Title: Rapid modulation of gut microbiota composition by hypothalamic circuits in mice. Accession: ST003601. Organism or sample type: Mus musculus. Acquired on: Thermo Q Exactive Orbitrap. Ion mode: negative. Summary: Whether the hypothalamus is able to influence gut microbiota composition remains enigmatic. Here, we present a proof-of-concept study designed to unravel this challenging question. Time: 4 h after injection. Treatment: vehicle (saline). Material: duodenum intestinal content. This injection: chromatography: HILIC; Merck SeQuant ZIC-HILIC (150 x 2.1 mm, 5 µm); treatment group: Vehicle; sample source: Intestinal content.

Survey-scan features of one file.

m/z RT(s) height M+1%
517.9889 559 2.4e5 -
350.1492 559 1.4e5 -
231.9532 559 1.1e5 -
393.2780 559 4.0e4 -
250.9764 562 6.7e5 -
409.1861 562 5.9e5 20
373.2094 562 4.0e5 -
515.9919 562 3.1e5 -
305.9766 562 3.1e5 -
225.0829 562 2.2e5 -
491.4873 562 1.1e5 -
468.9806 562 8.9e4 -
622.9992 562 8.4e4 -
413.9808 562 7.0e4 -
229.9560 562 7.0e4 -
792.5355 562 6.3e4 -
165.0349 566 8.3e5 -
80.9776 566 6.5e5 -
329.4828 566 6.2e5 -
246.9824 566 6.2e5 -
299.9855 566 4.1e5 -
355.9845 566 3.1e5 -
327.4860 566 2.8e5 -
82.9749 566 2.8e5 -
466.9834 566 2.6e5 -
411.1479 566 2.1e5 -
80.9951 566 1.5e5 -
352.9889 566 1.3e5 -
513.9952 566 1.2e5 -
437.4863 566 1.1e5 -
436.4874 566 9.0e4 -
435.4900 566 8.5e4 -
166.0651 566 7.9e4 -
209.0609 566 6.9e4 -
301.9826 569 8.9e5 -
108.9211 569 8.9e5 -
462.9890 569 7.5e5 20
106.9239 569 7.5e5 -
303.9797 569 6.7e5 -
460.9923 569 5.8e5 24
199.9710 569 5.8e5 -
328.4845 569 5.7e5 -
91.9674 569 5.7e5 -
330.4811 569 5.6e5 -
356.9830 569 4.9e5 -
127.9447 569 4.8e5 -
354.9863 569 4.3e5 -
257.0699 569 3.5e5 -
409.9862 569 2.9e5 38
178.9505 569 2.8e5 -
110.9182 569 2.7e5 -
252.9735 569 2.5e5 -
407.9898 569 2.3e5 -
80.9797 569 2.1e5 -
146.9682 569 2.0e5 -
458.9953 569 2.0e5 -
358.9799 569 1.9e5 -
357.9815 569 1.9e5 -
490.4892 569 1.8e5 -
332.4784 569 1.5e5 -
302.9800 569 1.3e5 -
180.9476 569 1.3e5 -
365.2468 569 1.3e5 -
489.4909 569 1.2e5 -
383.4839 569 1.1e5 -
353.9876 569 1.1e5 -
259.0668 569 1.0e5 -
408.9878 569 8.8e4 -
150.9814 569 8.8e4 -
405.9923 569 8.0e4 -
143.9711 569 4.7e4 -
80.9779 572 8.3e5 -
286.9119 572 4.0e5 -
134.8959 572 3.1e5 -
84.9766 572 2.9e5 -
176.9535 572 2.8e5 -
361.0909 572 2.4e5 -
125.0023 572 2.2e5 -
80.9558 572 2.2e5 -
172.9588 572 2.1e5 -
164.0132 572 1.8e5 -
236.9297 572 1.5e5 -
170.8343 572 8.1e4 -
307.9737 572 8.1e4 -
302.0661 572 7.5e4 -
513.0703 575 8.8e5 -
130.9585 575 6.9e5 -
258.1092 575 6.7e5 -
273.0137 575 6.3e5 -
209.9349 575 3.7e5 -
132.9557 575 3.0e5 -
92.9287 575 3.0e5 -
94.9259 575 2.3e5 -
294.0297 575 1.9e5 -
192.0345 575 1.8e5 -
153.8697 575 1.8e5 -
160.0611 575 1.7e5 -
162.8323 575 1.5e5 -
512.2689 575 1.4e5 -
391.2435 575 1.4e5 -
